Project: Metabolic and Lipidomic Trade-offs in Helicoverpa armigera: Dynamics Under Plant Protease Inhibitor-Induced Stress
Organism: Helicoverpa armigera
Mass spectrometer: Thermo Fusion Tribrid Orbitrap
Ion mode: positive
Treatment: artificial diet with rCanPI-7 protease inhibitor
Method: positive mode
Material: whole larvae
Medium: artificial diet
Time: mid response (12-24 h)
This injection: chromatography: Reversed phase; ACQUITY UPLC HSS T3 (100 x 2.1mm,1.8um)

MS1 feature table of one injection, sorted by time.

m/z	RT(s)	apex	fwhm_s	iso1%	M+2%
430.911	500	1.6e5	105	-	-
534.448	500	1.3e5	11	39	-
551.421	500	1.2e5	17	55	-
523.243	500	1.1e5	20	-	-
566.885	500	9.4e4	32	-	-
522.412	500	8.7e4	30	-	-
533.428	500	6.6e4	9	-	-
1197.661	500	6.1e4	15	-	-
880.630	502	1.2e6	11	47	18
884.662	502	6.1e5	11	64	21
626.444	502	5.6e5	13	78	-
530.344	502	4.1e5	28	-	-
489.390	502	2.9e5	13	27	-
604.431	502	2.7e5	15	81	-
639.953	502	2.6e5	11	-	-
333.298	502	2.2e5	357	-	-
367.355	502	2.2e5	15	-	-
484.496	502	2.0e5	19	-	-
485.438	502	1.9e5	17	-	-
506.418	502	1.8e5	17	38	-
511.373	502	1.6e5	9	32	-
498.898	502	1.6e5	17	-	-
529.324	502	1.5e5	28	-	-
454.329	502	1.1e5	15	-	-
504.401	502	1.1e5	19	-	-
454.495	502	1.1e5	11	-	-
970.482	502	1.1e5	32	-	-
226.950	502	1.0e5	85	-	-
904.615	502	1.0e5	15	70	-
927.666	502	1.0e5	6	-	-
362.924	502	9.4e4	96	-	-
621.467	502	9.0e4	19	-	-
389.337	502	8.6e4	9	-	-
352.895	502	8.1e4	43	-	-
580.431	502	7.8e4	11	-	-
705.490	502	7.8e4	15	72	-
1038.724	502	7.8e4	9	-	-
512.412	502	7.8e4	22	-	-
423.272	502	7.7e4	13	-	-
733.561	502	7.4e4	13	-	-
455.463	502	7.3e4	9	-	-
885.586	502	7.2e4	13	-	-
424.894	502	6.3e4	51	-	-
1197.326	502	6.2e4	15	-	-
702.860	502	6.0e4	18	-	-
939.636	504	1.1e5	11	105	-
687.456	504	1.0e5	15	-	-
693.537	504	9.0e4	15	-	-
556.856	504	6.0e4	22	-	-
671.482	506	9.0e5	39	42	-
484.491	506	3.4e5	19	31	-
637.511	506	1.7e5	9	-	-
917.623	506	1.5e5	17	115	-
694.558	506	1.2e5	11	-	-
420.882	506	9.0e4	33	-	-
727.519	508	1.4e6	7	45	-
679.522	508	9.3e5	19	-	-
637.438	508	9.1e5	7	39	-
608.485	508	8.5e5	13	37	-
613.440	508	7.3e5	11	32	-
701.504	508	6.2e5	7	37	-
729.536	508	5.1e5	7	43	-
749.500	508	4.8e5	7	51	-
820.542	508	4.0e5	26	53	-
595.490	508	3.8e5	9	33	-
638.532	508	3.5e5	11	33	-
593.474	508	3.4e5	13	37	-
804.547	508	2.9e5	9	61	-
780.548	508	2.7e5	9	72	-
520.397	508	2.7e5	13	31	-
818.526	508	2.6e5	9	52	-
557.453	508	2.5e5	13	40	-
460.412	508	2.2e5	15	29	-
589.440	508	1.9e5	19	39	-
631.430	508	1.8e5	9	45	-
969.479	508	1.7e5	75	-	-
732.558	508	1.5e5	13	-	-
756.559	508	1.4e5	9	45	-
638.495	508	1.4e5	15	-	-
882.602	508	1.4e5	17	95	-
631.490	508	1.2e5	11	-	-
640.548	508	1.1e5	15	-	-
974.723	508	1.0e5	24	-	-
628.511	508	9.9e4	20	-	-
633.466	508	9.8e4	15	-	-
683.518	508	9.4e4	11	-	-
605.435	508	9.2e4	13	-	-
582.418	508	8.9e4	11	-	-
636.516	508	8.3e4	17	-	-
484.502	508	7.7e4	13	-	-
684.537	508	7.5e4	11	-	-
425.375	508	6.7e4	17	-	-
275.199	508	6.4e4	30	-	-
543.399	508	6.3e4	22	-	-
992.734	508	6.2e4	11	-	-
932.620	509	1.3e6	11	59	-
591.456	509	1.0e6	11	39	-
782.565	509	1.0e6	38	-	-
820.602	509	8.8e5	15	41	12
763.529	509	8.2e5	8	44	-
822.558	509	7.7e5	8	52	-
703.520	509	7.1e5	9	40	-
758.571	509	6.6e5	9	46	-
745.518	509	5.8e5	8	52	-
639.453	509	5.5e5	9	38	-
484.453	509	5.2e5	15	33	-
597.445	509	5.0e5	11	46	-
740.563	509	4.8e5	8	40	-
937.575	509	4.6e5	8	63	-
794.586	509	4.1e5	9	42	-
842.584	509	4.0e5	8	45	-
836.605	509	3.8e5	13	41	-
617.439	509	3.8e5	13	82	-
785.585	509	2.9e5	11	-	-
1098.827	509	2.8e5	8	83	-
725.502	509	2.7e5	8	-	-
785.511	509	2.7e5	8	-	-
840.568	509	2.6e5	9	-	-
489.310	509	2.5e5	15	29	-
947.497	509	2.5e5	71	56	26
660.422	509	2.3e5	13	45	-
927.525	509	2.1e5	43	-	-
758.530	509	2.1e5	17	62	-
860.589	509	2.1e5	15	119	-
606.469	509	1.6e5	15	47	-
838.552	509	1.6e5	9	72	-
312.324	509	1.6e5	19	-	-
700.487	509	1.6e5	11	-	-
520.337	509	1.6e5	9	-	-
812.537	509	1.5e5	11	-	-
719.503	509	1.5e5	8	-	-
573.448	509	1.4e5	13	45	-
611.425	509	1.2e5	13	-	-
1098.682	509	1.2e5	8	61	-
365.103	509	1.0e5	15	-	-
678.563	509	9.8e4	15	-	-
315.251	509	9.7e4	28	-	-
834.581	509	9.2e4	13	-	-
313.235	509	7.7e4	68	-	-
485.359	509	7.5e4	21	-	-
679.566	509	7.5e4	15	-	-
633.481	509	6.6e4	26	-	-
511.826	509	6.5e4	67	-	-
544.433	509	6.3e4	9	-	-
876.796	509	6.1e4	36	-	-
682.521	509	6.0e4	17	-	-
1148.717	509	6.0e4	15	-	-
333.165	509	6.0e4	25	-	-
506.451	511	6.4e5	17	31	-
633.505	511	4.9e5	17	40	-
663.527	511	4.2e5	13	41	-
840.636	511	3.9e5	13	52	-
790.555	511	3.8e5	15	43	-
664.511	511	3.4e5	19	43	-
484.443	511	2.0e5	17	-	-
651.516	511	2.0e5	21	-	-
647.496	511	1.7e5	13	37	33
714.547	511	1.4e5	8	-	-
311.183	511	1.3e5	26	-	-
991.460	511	1.0e5	50	53	-
384.381	511	9.9e4	8	-	-
696.573	511	9.9e4	24	-	-
915.593	511	9.2e4	9	-	-
337.272	511	7.0e4	28	-	-
595.426	513	6.3e5	15	86	-
838.576	513	4.0e5	13	70	-
895.610	513	2.5e5	13	94	-
467.277	513	8.1e4	17	-	-
1173.821	513	8.0e4	17	-	-
311.220	513	7.1e4	66	-	-
774.560	515	1.1e6	23	51	-
697.654	515	5.2e5	9	48	-
873.597	515	3.8e5	13	80	-
321.313	515	1.8e5	15	-	-
874.781	515	6.8e4	30	-	-
585.488	515	6.1e4	38	-	-
689.542	517	8.1e5	15	-	-
962.669	517	7.6e5	9	72	22
816.569	517	7.2e5	23	48	-
961.646	517	3.9e5	13	-	-
851.584	517	3.1e5	17	103	-
669.466	517	2.8e5	19	-	-
730.498	517	2.1e5	23	46	17
709.558	517	1.6e5	26	-	-
751.516	517	1.1e5	19	-	-
898.539	517	1.1e5	9	-	-
652.520	517	8.3e4	19	-	-
586.537	517	8.0e4	15	-	-
585.589	517	7.4e4	13	-	-
955.564	519	1.1e6	13	63	26
817.065	519	3.5e5	17	100	-
429.370	519	3.0e5	13	33	-
657.478	519	1.4e5	23	-	-
794.527	519	1.2e5	23	72	-
766.703	519	1.0e5	11	62	-
803.584	519	7.3e4	23	-	-
429.086	519	6.4e4	122	-	-
772.543	521	1.2e6	19	44	-
635.496	521	9.3e5	15	46	10
573.413	521	6.4e5	15	77	-
